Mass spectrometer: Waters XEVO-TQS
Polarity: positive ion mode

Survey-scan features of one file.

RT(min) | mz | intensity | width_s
3.67 | 331.555 | 4.0e7 | 11
3.69 | 832.626 | 1.3e8 | 21
3.69 | 832.690 | 1.3e8 | 21
3.69 | 832.754 | 1.3e8 | 22
3.69 | 832.818 | 1.3e8 | 22
3.69 | 832.946 | 1.3e8 | 22
3.69 | 833.010 | 1.3e8 | 22
3.69 | 833.074 | 1.3e8 | 22
3.69 | 832.562 | 1.3e8 | 19
3.69 | 832.498 | 1.2e8 | 21
3.69 | 157.999 | 1.2e8 | 17
3.69 | 833.906 | 1.1e8 | 17
3.69 | 833.714 | 1.0e8 | 19
3.69 | 157.615 | 8.1e7 | 21
3.69 | 834.354 | 6.9e7 | 21
3.69 | 157.551 | 6.2e7 | 19
3.69 | 834.482 | 5.5e7 | 14
3.69 | 612.121 | 5.4e7 | 147
3.69 | 536.077 | 5.1e7 | 49
3.69 | 535.693 | 4.9e7 | 54
3.69 | 141.417 | 4.6e7 | 19
3.69 | 535.501 | 3.5e7 | 19
3.71 | 833.202 | 1.3e8 | 21
3.71 | 833.138 | 1.3e8 | 22
3.71 | 833.330 | 1.3e8 | 19
3.71 | 833.266 | 1.3e8 | 19
3.71 | 833.394 | 1.3e8 | 18
3.71 | 833.458 | 1.3e8 | 17
3.71 | 833.522 | 1.1e8 | 21
3.71 | 832.434 | 1.1e8 | 18
3.71 | 833.586 | 1.1e8 | 17
3.71 | 833.842 | 1.1e8 | 19
3.71 | 833.778 | 1.1e8 | 18
3.71 | 833.970 | 1.1e8 | 21
3.71 | 833.650 | 1.0e8 | 21
3.71 | 834.098 | 8.9e7 | 21
3.71 | 834.226 | 8.7e7 | 19
3.71 | 834.290 | 7.9e7 | 18
3.71 | 832.370 | 7.7e7 | 22
3.71 | 834.418 | 6.1e7 | 16
3.71 | 612.313 | 4.7e7 | 49
3.71 | 535.565 | 4.6e7 | 37
3.71 | 305.628 | 4.1e7 | 10
3.71 | 834.802 | 4.0e7 | 7
3.71 | 459.711 | 4.0e7 | 26
3.71 | 612.377 | 4.0e7 | 18
3.71 | 834.738 | 3.9e7 | 7
3.71 | 240.138 | 3.7e7 | 7
3.73 | 834.034 | 1.0e8 | 18
3.73 | 141.225 | 7.6e7 | 30
3.73 | 141.097 | 7.4e7 | 29
3.73 | 140.713 | 6.3e7 | 31
3.73 | 141.353 | 6.1e7 | 29
3.73 | 140.649 | 5.7e7 | 23
3.73 | 612.249 | 4.8e7 | 122
3.73 | 140.585 | 4.7e7 | 16
3.73 | 686.243 | 4.4e7 | 154
3.73 | 536.397 | 3.6e7 | 6
3.75 | 140.841 | 7.3e7 | 29
3.75 | 141.033 | 7.0e7 | 49
3.75 | 141.289 | 6.9e7 | 32
3.75 | 140.777 | 6.7e7 | 29
3.75 | 834.610 | 4.5e7 | 8
3.77 | 140.905 | 7.7e7 | 33
3.77 | 141.161 | 7.6e7 | 27
3.77 | 140.969 | 7.5e7 | 33
3.77 | 832.306 | 5.1e7 | 24
3.77 | 112.735 | 4.0e7 | 9
3.81 | 751.082 | 1.3e8 | 11
3.81 | 751.146 | 1.3e8 | 11
3.81 | 751.018 | 1.3e8 | 11
3.81 | 751.210 | 1.3e8 | 10
3.81 | 750.762 | 1.3e8 | 11
3.81 | 750.954 | 1.3e8 | 11
3.81 | 750.890 | 1.3e8 | 11
3.81 | 750.570 | 1.3e8 | 10
3.81 | 751.466 | 1.1e8 | 10
3.81 | 751.530 | 1.1e8 | 10
3.81 | 752.234 | 7.6e7 | 9
3.81 | 112.863 | 4.0e7 | 8
3.81 | 112.799 | 3.9e7 | 39
3.81 | 112.991 | 3.8e7 | 11
3.83 | 750.634 | 1.3e8 | 11
3.83 | 750.698 | 1.3e8 | 11
3.83 | 750.826 | 1.3e8 | 11
3.83 | 751.274 | 1.3e8 | 10
3.83 | 751.338 | 1.3e8 | 10
3.83 | 750.506 | 1.3e8 | 10
3.83 | 751.402 | 1.2e8 | 10
3.83 | 750.442 | 1.1e8 | 10
3.83 | 751.978 | 1.0e8 | 10
3.83 | 751.594 | 9.8e7 | 10
3.83 | 751.722 | 9.8e7 | 9
3.83 | 751.786 | 9.8e7 | 9
3.83 | 751.658 | 9.8e7 | 10
3.83 | 751.850 | 9.7e7 | 10
3.83 | 752.106 | 9.5e7 | 10
3.83 | 751.914 | 9.5e7 | 10
3.83 | 752.042 | 9.1e7 | 10
3.83 | 752.170 | 8.4e7 | 9
3.83 | 750.378 | 6.9e7 | 8
3.83 | 752.298 | 6.4e7 | 8
3.83 | 752.362 | 6.0e7 | 8
3.86 | 244.875 | 3.6e7 | 7
3.94 | 612.313 | 3.6e7 | 6
4.00 | 714.790 | 1.3e8 | 32
4.00 | 228.678 | 4.2e7 | 7
4.02 | 714.854 | 1.3e8 | 32
4.02 | 714.726 | 1.3e8 | 35
4.02 | 714.662 | 1.3e8 | 30
4.02 | 714.598 | 1.3e8 | 24
4.02 | 714.534 | 1.3e8 | 25
4.02 | 714.918 | 1.3e8 | 32
4.02 | 714.982 | 1.3e8 | 32
4.02 | 715.046 | 1.3e8 | 31
4.02 | 715.110 | 1.3e8 | 26
4.02 | 715.238 | 1.3e8 | 21
4.02 | 714.470 | 1.3e8 | 21
4.02 | 714.406 | 1.2e8 | 21
4.02 | 715.302 | 1.2e8 | 21
4.02 | 715.622 | 9.5e7 | 18
4.02 | 714.342 | 8.7e7 | 19
4.02 | 715.750 | 8.5e7 | 19
4.02 | 715.686 | 8.5e7 | 18
4.02 | 715.878 | 8.4e7 | 17
4.02 | 716.006 | 7.9e7 | 22
4.02 | 716.070 | 7.6e7 | 21
4.02 | 716.134 | 7.1e7 | 18
4.02 | 229.190 | 5.9e7 | 10
4.02 | 229.062 | 5.9e7 | 10
4.02 | 229.126 | 5.6e7 | 13
4.02 | 228.870 | 5.5e7 | 13
4.02 | 716.262 | 5.5e7 | 16
4.02 | 229.318 | 5.3e7 | 8
4.02 | 229.254 | 5.3e7 | 10
4.02 | 228.806 | 5.3e7 | 10
4.02 | 228.934 | 5.2e7 | 13
4.02 | 228.742 | 5.0e7 | 9
4.02 | 714.278 | 5.0e7 | 10
4.02 | 716.326 | 4.6e7 | 9
4.02 | 716.390 | 4.4e7 | 7
4.02 | 229.382 | 4.3e7 | 8
4.02 | 759.787 | 3.5e7 | 7
4.04 | 715.174 | 1.3e8 | 21
4.04 | 715.366 | 1.1e8 | 21
4.04 | 715.430 | 1.1e8 | 21
4.04 | 715.494 | 9.4e7 | 21
4.04 | 715.558 | 8.8e7 | 19
4.04 | 715.814 | 8.7e7 | 17
4.04 | 715.942 | 8.1e7 | 22
4.04 | 716.198 | 6.2e7 | 18
4.04 | 228.998 | 6.0e7 | 10
4.04 | 228.614 | 3.7e7 | 5
4.06 | 759.275 | 3.3e7 | 14
4.15 | 759.915 | 3.1e7 | 9
4.17 | 831.986 | 3.3e7 | 13
4.19 | 759.723 | 3.4e7 | 19
4.26 | 833.586 | 4.9e7 | 40
4.26 | 833.970 | 4.6e7 | 37
4.26 | 834.098 | 4.5e7 | 29
4.26 | 834.226 | 4.0e7 | 25
4.28 | 834.034 | 4.5e7 | 40
4.28 | 141.353 | 3.7e7 | 13
4.28 | 612.185 | 3.3e7 | 8
4.32 | 759.915 | 3.3e7 | 6
4.32 | 694.436 | 3.2e7 | 9
4.36 | 752.298 | 4.7e7 | 34
4.38 | 759.851 | 3.5e7 | 15
4.40 | 736.937 | 4.6e7 | 18
4.40 | 736.745 | 4.3e7 | 23
4.40 | 736.680 | 4.0e7 | 18
4.40 | 733.992 | 3.4e7 | 25
4.42 | 736.873 | 4.5e7 | 23
4.42 | 737.065 | 4.5e7 | 18
4.42 | 759.403 | 3.5e7 | 16
4.44 | 833.906 | 5.0e7 | 35
4.44 | 833.778 | 4.8e7 | 34
4.44 | 833.650 | 4.7e7 | 33
4.44 | 737.129 | 4.2e7 | 16
4.44 | 737.385 | 3.5e7 | 7
4.44 | 737.577 | 3.4e7 | 7
4.46 | 834.162 | 4.3e7 | 27
4.47 | 737.257 | 3.7e7 | 9
4.49 | 736.553 | 3.9e7 | 14
4.51 | 737.001 | 4.6e7 | 21
4.51 | 736.809 | 4.4e7 | 16
4.51 | 736.617 | 4.0e7 | 17
4.53 | 832.370 | 4.3e7 | 48
4.53 | 752.362 | 4.3e7 | 25
4.55 | 833.714 | 4.9e7 | 39
4.65 | 759.339 | 3.3e7 | 19
4.76 | 757.419 | 3.0e7 | 9
4.82 | 831.922 | 3.0e7 | 5
4.82 | 832.114 | 2.9e7 | 9
4.84 | 408.757 | 3.1e7 | 7
4.84 | 833.650 | 2.8e7 | 9
4.87 | 833.522 | 3.3e7 | 10
4.89 | 157.679 | 3.0e7 | 11
4.91 | 734.120 | 3.4e7 | 13
4.91 | 158.319 | 3.1e7 | 23
4.97 | 409.397 | 3.3e7 | 25
4.99 | 240.138 | 3.2e7 | 13
4.99 | 327.330 | 3.0e7 | 15
4.99 | 240.202 | 2.9e7 | 11
4.99 | 833.394 | 2.9e7 | 18
5.12 | 734.120 | 3.5e7 | 14
5.12 | 757.419 | 2.9e7 | 15
5.12 | 536.013 | 2.8e7 | 9
5.16 | 334.692 | 3.3e7 | 63
5.22 | 240.330 | 2.8e7 | 7
5.27 | 686.307 | 3.2e7 | 204
5.31 | 612.249 | 3.0e7 | 13
5.33 | 831.986 | 2.8e7 | 17
5.35 | 331.555 | 4.2e7 | 71
5.35 | 245.387 | 3.2e7 | 14
5.35 | 760.043 | 3.2e7 | 54
5.35 | 686.371 | 2.9e7 | 11
5.37 | 831.794 | 2.9e7 | 30
5.39 | 831.858 | 3.1e7 | 10
5.41 | 832.370 | 3.0e7 | 11
5.43 | 240.138 | 3.0e7 | 11
5.48 | 408.821 | 3.7e7 | 211
5.48 | 408.757 | 3.6e7 | 19
5.48 | 409.397 | 3.3e7 | 25
5.50 | 752.298 | 3.0e7 | 22
5.54 | 240.202 | 3.0e7 | 7
5.56 | 240.074 | 2.9e7 | 8
5.62 | 832.050 | 2.8e7 | 23
5.64 | 734.120 | 3.3e7 | 16
5.65 | 612.249 | 2.9e7 | 9
5.69 | 305.628 | 3.5e7 | 193
5.69 | 513.737 | 2.8e7 | 14
5.71 | 752.298 | 3.0e7 | 10
5.75 | 831.858 | 3.0e7 | 17
5.77 | 686.371 | 3.0e7 | 11
5.81 | 408.757 | 3.1e7 | 15
5.85 | 683.362 | 3.1e7 | 24
5.86 | 760.043 | 3.0e7 | 14
5.88 | 734.184 | 3.0e7 | 5
5.88 | 240.202 | 2.9e7 | 10
5.98 | 831.986 | 2.9e7 | 23
5.98 | 831.730 | 2.9e7 | 9
5.98 | 327.330 | 2.8e7 | 11
6.00 | 487.621 | 3.2e7 | 88
6.00 | 709.221 | 3.0e7 | 22
6.02 | 240.266 | 2.9e7 | 24
6.04 | 832.050 | 2.9e7 | 13
6.07 | 833.138 | 3.1e7 | 32
6.11 | 831.794 | 3.2e7 | 21
6.13 | 694.436 | 3.2e7 | 26
6.19 | 459.711 | 3.4e7 | 46
6.26 | 513.737 | 3.1e7 | 15
6.26 | 326.433 | 2.9e7 | 24
6.28 | 409.269 | 3.9e7 | 249
6.28 | 683.362 | 2.9e7 | 10
6.28 | 832.050 | 2.8e7 | 14
6.30 | 694.500 | 2.7e7 | 14
6.32 | 536.013 | 2.6e7 | 8
6.36 | 734.120 | 3.8e7 | 106
6.36 | 408.757 | 3.0e7 | 13
6.36 | 535.949 | 2.7e7 | 17
6.38 | 714.918 | 2.9e7 | 8
6.45 | 752.298 | 3.2e7 | 16
6.47 | 832.562 | 3.2e7 | 54
6.47 | 831.794 | 3.0e7 | 27
6.49 | 409.397 | 3.1e7 | 16
6.49 | 240.202 | 2.9e7 | 40
6.51 | 760.043 | 3.3e7 | 74
6.51 | 831.858 | 3.1e7 | 30
6.51 | 326.433 | 3.0e7 | 5
6.53 | 757.419 | 3.1e7 | 26
6.61 | 833.138 | 3.0e7 | 6
6.63 | 709.221 | 3.7e7 | 10
6.63 | 683.362 | 3.1e7 | 15
6.63 | 832.434 | 3.0e7 | 31
6.63 | 240.330 | 2.8e7 | 8
6.64 | 612.249 | 2.9e7 | 29
6.66 | 831.986 | 2.9e7 | 35
6.68 | 334.692 | 3.2e7 | 56
6.72 | 327.330 | 3.0e7 | 10
6.74 | 157.615 | 3.1e7 | 11
6.76 | 487.621 | 3.2e7 | 24
6.76 | 408.757 | 3.1e7 | 33
6.76 | 831.858 | 2.9e7 | 8
6.78 | 686.371 | 2.9e7 | 41
6.80 | 331.555 | 4.3e7 | 56
6.80 | 714.918 | 3.0e7 | 19
6.82 | 714.854 | 3.0e7 | 23
6.83 | 709.221 | 3.3e7 | 6
6.83 | 757.419 | 3.2e7 | 11
6.85 | 760.107 | 3.0e7 | 13
6.89 | 831.922 | 3.1e7 | 87
6.91 | 327.330 | 3.1e7 | 9
6.91 | 714.982 | 2.9e7 | 10
6.93 | 759.339 | 3.4e7 | 236
6.93 | 715.046 | 2.8e7 | 11
6.95 | 832.626 | 3.1e7 | 24
6.97 | 240.010 | 3.1e7 | 9
7.01 | 759.979 | 3.5e7 | 147
7.01 | 832.050 | 2.9e7 | 11
7.01 | 831.794 | 2.7e7 | 9
7.04 | 683.362 | 3.0e7 | 7
7.08 | 832.498 | 2.9e7 | 5
7.16 | 244.555 | 3.5e7 | 69
7.16 | 759.595 | 3.3e7 | 223
7.16 | 487.621 | 3.1e7 | 30
7.18 | 831.730 | 3.0e7 | 14
7.29 | 714.790 | 3.0e7 | 16
7.29 | 831.794 | 2.9e7 | 8
7.29 | 832.498 | 2.9e7 | 18
7.31 | 240.202 | 3.1e7 | 21
7.33 | 832.434 | 2.8e7 | 15
7.35 | 157.615 | 2.9e7 | 18
7.39 | 327.330 | 2.9e7 | 16
7.41 | 240.266 | 3.1e7 | 32
7.41 | 734.184 | 2.8e7 | 7
7.41 | 362.666 | 2.8e7 | 13
7.44 | 331.555 | 4.9e7 | 41
7.46 | 831.794 | 3.0e7 | 11
7.48 | 760.171 | 2.7e7 | 6
7.50 | 752.362 | 3.1e7 | 10
7.54 | 760.107 | 3.0e7 | 41
7.56 | 832.050 | 3.1e7 | 23
7.56 | 832.114 | 2.9e7 | 14
7.62 | 831.922 | 3.0e7 | 35
7.62 | 832.626 | 2.9e7 | 24
7.63 | 760.043 | 3.3e7 | 48
7.65 | 326.433 | 3.0e7 | 19
7.65 | 409.397 | 3.0e7 | 21
7.65 | 757.419 | 3.0e7 | 71
7.65 | 832.690 | 3.0e7 | 56
7.75 | 832.050 | 2.9e7 | 5
7.77 | 714.918 | 3.3e7 | 129
7.77 | 240.074 | 2.9e7 | 22
7.79 | 157.615 | 3.2e7 | 17
7.79 | 686.371 | 2.9e7 | 13
7.81 | 408.757 | 3.2e7 | 35
7.81 | 759.979 | 3.0e7 | 19
7.81 | 832.434 | 3.0e7 | 17
7.83 | 831.986 | 3.1e7 | 57
7.83 | 831.794 | 3.1e7 | 41
7.83 | 240.330 | 3.1e7 | 47
7.90 | 832.946 | 3.2e7 | 55
7.90 | 832.498 | 2.9e7 | 5
7.92 | 715.046 | 3.0e7 | 6
7.94 | 833.010 | 3.0e7 | 31
7.94 | 715.110 | 2.7e7 | 11
7.96 | 714.982 | 3.2e7 | 7
8.00 | 832.818 | 3.3e7 | 45
8.00 | 240.138 | 3.2e7 | 94
8.05 | 244.555 | 3.2e7 | 16
8.09 | 709.221 | 3.6e7 | 17
8.09 | 326.433 | 3.1e7 | 11
8.11 | 240.394 | 3.3e7 | 49
8.13 | 714.726 | 3.1e7 | 25
8.13 | 714.790 | 3.0e7 | 15
8.19 | 714.854 | 3.4e7 | 90
8.21 | 714.982 | 3.1e7 | 22
8.22 | 831.730 | 2.8e7 | 15
8.24 | 327.330 | 2.9e7 | 9
8.28 | 408.821 | 3.3e7 | 31
8.28 | 409.397 | 3.1e7 | 21
8.32 | 832.562 | 2.9e7 | 8
8.34 | 760.107 | 3.0e7 | 38
8.38 | 240.010 | 3.1e7 | 11
8.38 | 832.434 | 2.9e7 | 10
8.42 | 752.298 | 3.3e7 | 56
8.45 | 831.922 | 3.0e7 | 26
8.49 | 326.433 | 2.9e7 | 7
8.51 | 408.757 | 3.4e7 | 6
8.51 | 157.615 | 3.1e7 | 32
8.51 | 240.010 | 2.9e7 | 22
8.53 | 327.330 | 3.2e7 | 21
8.55 | 714.726 | 3.0e7 | 7
8.57 | 715.046 | 3.4e7 | 18
8.57 | 513.737 | 3.1e7 | 13
8.61 | 240.330 | 3.0e7 | 17
8.62 | 612.249 | 3.1e7 | 7
8.62 | 694.500 | 2.9e7 | 6
8.68 | 686.371 | 3.1e7 | 11
8.70 | 831.858 | 3.2e7 | 85
8.72 | 714.982 | 3.2e7 | 45
8.72 | 714.790 | 3.1e7 | 21
8.72 | 832.882 | 2.9e7 | 25
8.74 | 734.184 | 2.9e7 | 11
8.76 | 408.757 | 3.0e7 | 18
8.83 | 709.221 | 3.5e7 | 43
8.85 | 326.433 | 2.9e7 | 17
8.95 | 240.330 | 3.0e7 | 9
8.95 | 831.922 | 2.9e7 | 21
8.95 | 832.114 | 2.8e7 | 14
8.99 | 715.046 | 2.8e7 | 9
9.02 | 157.615 | 3.0e7 | 9
9.04 | 612.249 | 2.8e7 | 11
9.06 | 331.555 | 5.1e7 | 79
9.06 | 714.726 | 2.8e7 | 7
9.12 | 409.397 | 2.9e7 | 26
9.14 | 240.010 | 3.1e7 | 26
9.16 | 831.986 | 3.1e7 | 50
9.18 | 832.114 | 2.7e7 | 9
